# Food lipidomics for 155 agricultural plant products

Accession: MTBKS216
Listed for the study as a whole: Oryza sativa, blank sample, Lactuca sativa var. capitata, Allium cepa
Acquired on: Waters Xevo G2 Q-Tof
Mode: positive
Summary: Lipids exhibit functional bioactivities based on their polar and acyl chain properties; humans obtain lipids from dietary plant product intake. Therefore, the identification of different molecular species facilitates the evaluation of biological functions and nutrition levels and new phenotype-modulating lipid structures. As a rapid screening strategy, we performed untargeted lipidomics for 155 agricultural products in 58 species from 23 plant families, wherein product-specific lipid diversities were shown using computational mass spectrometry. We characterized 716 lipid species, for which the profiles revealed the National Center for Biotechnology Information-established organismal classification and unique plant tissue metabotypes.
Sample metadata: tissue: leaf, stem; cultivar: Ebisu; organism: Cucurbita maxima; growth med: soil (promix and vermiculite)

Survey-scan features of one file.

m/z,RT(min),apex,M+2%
688.486,12.11,1.1e3,-
690.501,12.11,6.5e2,-
714.504,12.11,4.2e2,-
392.280,12.11,3.7e2,-
756.561,12.11,4.8e2,-
170.130,12.12,1.1e3,-
171.149,12.12,5.5e2,-
118.089,12.12,3.3e2,-
1050.991,12.12,1.6e3,-
190.958,12.12,1.0e3,-
962.965,12.12,5.2e2,-
279.154,12.12,4.5e2,-
536.430,12.12,3.5e2,-
392.287,12.13,6.8e2,-
689.465,12.13,3.1e2,-
715.418,12.13,3.0e2,-
789.663,12.13,3.0e2,-
129.105,12.14,5.6e2,-
130.049,12.14,3.3e2,-
167.036,12.14,6.9e2,-
690.501,12.14,6.0e2,-
710.470,12.14,4.6e2,-
241.203,12.14,4.5e2,-
392.295,12.15,4.2e2,-
962.950,12.16,1.2e3,-
871.577,12.16,5.1e2,-
893.528,12.16,4.4e2,-
392.274,12.16,3.7e2,-
962.935,12.17,1.3e3,-
987.975,12.17,1.1e3,-
188.960,12.17,1.1e3,-
988.948,12.17,5.3e2,-
427.386,12.17,3.7e2,-
188.203,12.17,3.5e2,-
149.024,12.17,1.1e3,-
688.474,12.18,1.1e3,-
409.382,12.18,5.6e2,-
671.466,12.18,4.1e2,-
171.129,12.18,4.1e2,-
1028.979,12.18,3.1e2,-
1115.020,12.19,3.7e2,-
872.556,12.19,4.0e2,-
1028.998,12.19,3.6e2,-
241.199,12.20,3.8e2,-
689.508,12.21,3.6e2,-
190.955,12.21,8.1e2,-
1001.960,12.22,5.3e2,-
970.918,12.22,4.9e2,-
756.547,12.22,4.7e2,-
893.519,12.22,4.5e2,-
183.146,12.22,3.1e2,-
971.939,12.23,3.6e2,-
690.487,12.23,8.3e2,-
536.429,12.23,3.8e2,-
871.577,12.23,5.8e2,-
689.485,12.23,4.8e2,-
690.508,12.23,4.6e2,-
129.104,12.23,4.2e2,-
1002.974,12.24,5.3e2,-
1027.995,12.24,4.2e2,-
139.120,12.24,4.0e2,-
279.163,12.25,5.1e2,-
167.035,12.25,3.8e2,-
693.449,12.25,3.5e2,-
688.491,12.26,1.1e3,-
988.964,12.26,1.0e3,-
713.501,12.26,6.8e2,-
970.943,12.26,5.5e2,-
758.569,12.26,4.1e2,-
671.459,12.26,3.2e2,-
872.581,12.26,4.1e2,-
409.387,12.26,3.8e2,-
149.022,12.27,9.3e2,-
169.133,12.27,4.3e2,-
199.176,12.27,4.0e2,-
714.510,12.27,4.0e2,-
987.962,12.28,1.1e3,-
756.535,12.28,3.7e2,-
710.462,12.28,3.0e2,-
167.032,12.28,5.2e2,-
118.083,12.28,3.8e2,-
717.537,12.29,4.8e2,-
188.959,12.29,8.8e2,-
1001.953,12.29,3.5e2,-
961.974,12.30,6.6e2,-
776.832,12.30,3.2e2,-
392.287,12.31,6.0e2,-
188.956,12.31,1.2e3,-
871.581,12.31,7.7e2,-
712.489,12.31,4.6e2,-
871.599,12.31,3.8e2,-
207.153,12.32,4.0e2,-
692.527,12.32,3.2e2,-
391.284,12.32,1.5e3,-
987.947,12.32,4.7e2,-
710.464,12.32,4.1e2,-
690.497,12.33,5.1e2,-
279.160,12.33,5.1e2,-
427.379,12.33,4.7e2,-
893.537,12.34,5.1e2,-
167.032,12.34,4.6e2,-
688.487,12.35,7.5e2,-
149.934,12.35,7.5e2,-
149.024,12.35,1.2e3,-
871.568,12.35,7.6e2,-
338.339,12.36,7.5e2,-
111.091,12.36,4.2e2,-
893.558,12.36,4.4e2,-
776.823,12.36,3.9e2,-
693.457,12.37,4.5e2,-
147.932,12.37,1.2e3,-
188.957,12.37,9.7e2,-
778.541,12.38,3.8e2,-
190.957,12.38,1.1e3,-
690.517,12.39,5.0e2,-
871.557,12.39,4.1e2,-
714.509,12.39,3.2e2,-
756.548,12.40,4.4e2,-
167.035,12.41,4.8e2,-
241.201,12.41,7.0e2,-
130.050,12.41,5.5e2,-
167.026,12.41,4.9e2,-
392.295,12.41,4.2e2,-
139.124,12.41,3.4e2,-
391.284,12.41,1.7e3,-
712.503,12.41,4.2e2,-
693.439,12.41,3.7e2,-
209.077,12.42,3.3e2,-
573.492,12.42,3.0e2,-
688.498,12.43,9.0e2,-
872.570,12.43,5.5e2,-
129.101,12.43,5.2e2,-
111.087,12.43,4.4e2,-
149.022,12.43,9.2e2,-
139.042,12.43,5.2e2,-
894.529,12.43,3.2e2,-
690.505,12.44,6.6e2,-
776.814,12.44,4.2e2,-
1000.991,12.44,3.6e2,-
171.153,12.44,3.8e2,-
757.549,12.44,3.3e2,-
712.490,12.44,4.9e2,-
871.598,12.45,6.0e2,-
170.128,12.46,1.2e3,-
147.932,12.47,8.7e2,-
1053.008,12.47,5.8e2,-
413.260,12.47,3.5e2,-
427.375,12.47,4.2e2,-
1142.868,12.47,3.0e2,-
1001.974,12.48,3.2e2,-
279.155,12.49,4.3e2,-
1000.957,12.49,4.1e2,-
716.520,12.49,4.0e2,-
717.442,12.49,3.3e2,-
710.485,12.49,5.0e2,-
228.195,12.50,3.8e2,-
894.558,12.50,3.5e2,-
391.282,12.50,1.5e3,-
279.159,12.50,5.0e2,-
693.454,12.50,3.3e2,-
1050.944,12.51,3.5e2,-
789.654,12.51,3.4e2,-
1051.025,12.52,8.8e2,-
338.340,12.52,3.5e2,-
171.148,12.52,3.4e2,-
690.504,12.53,5.4e2,-
129.101,12.53,4.0e2,-
871.569,12.53,3.6e2,-
149.022,12.54,9.3e2,-
871.586,12.55,1.0e3,-
688.504,12.55,7.9e2,-
693.444,12.55,6.1e2,-
710.477,12.55,5.5e2,-
761.625,12.55,3.5e2,-
1051.998,12.56,5.8e2,-
207.151,12.56,4.6e2,-
209.073,12.56,3.2e2,-
170.128,12.57,1.1e3,-
167.028,12.57,3.1e2,-
710.464,12.57,4.2e2,-
198.158,12.57,3.7e2,-
893.552,12.57,3.3e2,-
167.033,12.57,5.0e2,-
392.288,12.57,4.9e2,-
130.050,12.57,3.7e2,-
695.459,12.57,3.5e2,-
573.489,12.57,3.2e2,-
1050.989,12.58,4.8e2,-
279.159,12.58,4.7e2,-
1051.005,12.59,3.7e2,-
871.573,12.60,3.4e2,-
778.529,12.60,3.9e2,-
129.102,12.61,5.2e2,-
207.160,12.62,3.2e2,-
170.128,12.63,1.2e3,-
392.281,12.63,4.3e2,-
714.504,12.64,5.9e2,-
689.488,12.64,3.6e2,-
392.292,12.65,3.9e2,-
575.501,12.65,3.5e2,-
671.465,12.65,5.2e2,-
756.555,12.65,4.8e2,-
688.493,12.65,9.5e2,-
712.474,12.65,4.5e2,-
871.560,12.66,4.7e2,-
169.132,12.66,3.6e2,-
207.157,12.66,4.1e2,-
716.528,12.66,3.2e2,-
710.479,12.68,6.0e2,-
199.172,12.68,3.5e2,-
713.500,12.68,3.7e2,-
695.474,12.69,3.5e2,-
171.149,12.69,4.2e2,-
688.489,12.70,1.4e3,-
693.451,12.70,4.8e2,-
392.288,12.71,4.4e2,-
714.508,12.71,5.4e2,-
715.503,12.72,5.7e2,-
690.505,12.72,8.7e2,-
688.501,12.73,1.3e3,-
689.493,12.73,8.7e2,-
149.020,12.73,5.3e2,-
149.930,12.74,1.2e3,-
710.471,12.74,4.5e2,-
671.460,12.75,5.3e2,-
156.102,12.75,3.5e2,-
688.477,12.76,1.7e3,-
689.507,12.76,5.1e2,-
715.417,12.77,3.3e2,-
573.489,12.77,3.6e2,-
712.465,12.78,6.2e2,-
241.204,12.78,4.5e2,-
710.480,12.79,5.5e2,-
241.198,12.79,3.7e2,-
188.958,12.79,1.0e3,-
215.024,12.79,4.8e2,-
713.495,12.79,3.3e2,-
714.520,12.80,4.3e2,-
234.053,12.80,9.5e2,-
541.874,12.80,5.1e2,-
197.000,12.80,3.4e2,-
575.511,12.80,3.2e2,-
715.486,12.80,4.1e2,-
710.488,12.82,5.7e2,-
689.480,12.83,6.5e2,-
672.480,12.83,3.1e2,-
688.499,12.83,1.4e3,-
690.510,12.83,1.1e3,-
712.490,12.84,1.0e3,-
689.490,12.85,6.0e2,-
691.508,12.85,4.0e2,-
695.454,12.85,4.9e2,-
170.131,12.86,6.5e2,-
710.478,12.86,6.2e2,-
671.462,12.87,4.6e2,-
391.278,12.87,7.8e2,-
689.498,12.87,5.4e2,-
186.041,12.87,3.3e2,-
714.503,12.88,4.0e2,-
716.521,12.88,3.2e2,-
207.158,12.88,3.1e2,-
188.954,12.89,8.7e2,-
691.534,12.89,3.6e2,-
711.474,12.89,4.2e2,-
715.508,12.90,3.2e2,-
147.930,12.91,1.6e3,-
714.515,12.91,4.9e2,-
573.486,12.91,4.5e2,-
712.481,12.92,5.0e2,-
689.491,12.93,6.5e2,-
671.458,12.93,3.7e2,-
391.278,12.93,3.7e2,-
207.160,12.93,5.1e2,-
200.056,12.93,4.4e2,-
797.518,12.93,3.3e2,-
793.563,12.93,3.0e2,-
690.500,12.94,5.7e2,-
241.202,12.95,3.6e2,-
186.044,12.95,8.0e2,-
167.012,12.96,3.7e2,-
758.579,12.96,3.1e2,-
688.476,12.97,8.4e2,-
713.501,12.97,4.8e2,-
756.536,12.99,3.6e2,-
689.486,13.00,4.2e2,-
146.977,13.01,3.0e2,-
188.958,13.01,9.7e2,-
710.476,13.01,6.8e2,-
792.573,13.01,3.5e2,-
197.004,13.02,3.7e2,-
188.961,13.03,9.8e2,-
575.516,13.04,4.2e2,-
391.286,13.04,3.2e2,-
182.987,13.04,3.0e2,-
190.957,13.04,1.1e3,-
186.046,13.04,4.8e2,-
139.038,13.04,3.0e2,-
688.487,13.06,6.1e2,-
118.087,13.07,3.8e2,-
200.065,13.08,5.7e2,-
147.932,13.08,1.2e3,-
778.537,13.10,5.5e2,-
954.623,13.10,3.8e2,-
182.978,13.10,3.8e2,-
688.489,13.10,3.6e2,-
197.003,13.11,8.2e2,-
170.128,13.11,6.4e2,-
171.148,13.11,3.9e2,-
182.988,13.12,4.0e2,-
145.989,13.13,3.1e2,-
186.045,13.13,5.1e2,-
155.974,13.14,3.5e2,-
182.984,13.14,5.1e2,-
171.155,13.15,4.0e2,-
188.960,13.15,1.0e3,-
690.509,13.15,4.6e2,-
170.129,13.16,6.4e2,-
103.955,13.17,6.9e2,-
710.481,13.19,6.0e2,-
171.148,13.21,3.6e2,-
147.928,13.23,7.7e2,-
197.000,13.24,1.1e3,-
188.956,13.25,9.3e2,-
170.126,13.28,5.2e2,-
147.931,13.28,1.1e3,-
118.088,13.28,3.8e2,-
105.954,13.28,3.6e2,-
149.931,13.29,1.1e3,-
155.976,13.30,4.6e2,-
688.484,13.30,5.5e2,-
170.130,13.31,4.2e2,-
188.954,13.31,7.8e2,-
190.955,13.31,7.3e2,-
182.983,13.31,3.8e2,-
103.955,13.32,8.8e2,-
118.085,13.34,4.4e2,-
155.972,13.34,3.2e2,-
182.986,13.35,4.5e2,-
155.976,13.37,3.5e2,-
258.123,13.37,3.0e2,-
188.959,13.38,1.4e3,-
103.960,13.39,3.7e2,-
197.008,13.39,3.2e2,-
118.088,13.41,4.8e2,-
688.489,13.41,3.3e2,-
118.083,13.43,3.0e2,-
182.988,13.43,4.1e2,-
170.130,13.44,4.8e2,-
171.147,13.44,3.7e2,-
105.952,13.46,7.8e2,-
118.088,13.48,4.7e2,-
147.935,13.49,7.0e2,-
149.932,13.50,1.0e3,-
170.130,13.52,5.3e2,-
145.989,13.52,7.2e2,-
171.151,13.53,5.5e2,-
147.932,13.55,1.0e3,-
182.989,13.61,3.7e2,-
188.958,13.64,1.0e3,-
171.146,13.64,3.1e2,-
190.959,13.65,8.0e2,-
118.084,13.66,5.7e2,-
190.956,13.68,7.1e2,-
105.952,13.68,3.7e2,-
118.092,13.69,3.1e2,-
171.150,13.71,4.0e2,-
197.001,13.71,6.6e2,-
170.134,13.73,3.3e2,-
170.129,13.73,5.3e2,-
118.087,13.73,5.6e2,-
155.108,13.74,3.2e2,-
169.092,13.76,3.4e2,-
188.956,13.76,8.0e2,-
188.962,13.79,7.5e2,-
155.977,13.79,3.1e2,-
182.986,13.80,4.8e2,-
118.086,13.80,3.2e2,-
188.959,13.82,7.7e2,-
155.973,13.82,3.3e2,-
196.992,13.82,5.1e2,-
197.000,13.83,5.4e2,-
190.946,13.84,6.0e2,-
105.956,13.84,3.8e2,-
197.004,13.85,6.8e2,-
170.128,13.85,5.8e2,-
241.200,13.86,3.6e2,-
190.957,13.87,7.8e2,-
118.087,13.87,3.6e2,-
188.955,13.89,7.4e2,-
155.975,13.89,4.5e2,-
188.962,13.90,6.5e2,-
190.959,13.91,8.6e2,-
197.001,13.91,6.0e2,-
146.982,13.91,1.5e3,-
171.148,13.92,3.6e2,-
118.086,13.93,4.1e2,-
149.931,13.93,9.4e2,-
188.960,13.95,7.1e2,-
103.958,13.95,3.4e2,-
182.984,13.96,3.3e2,-
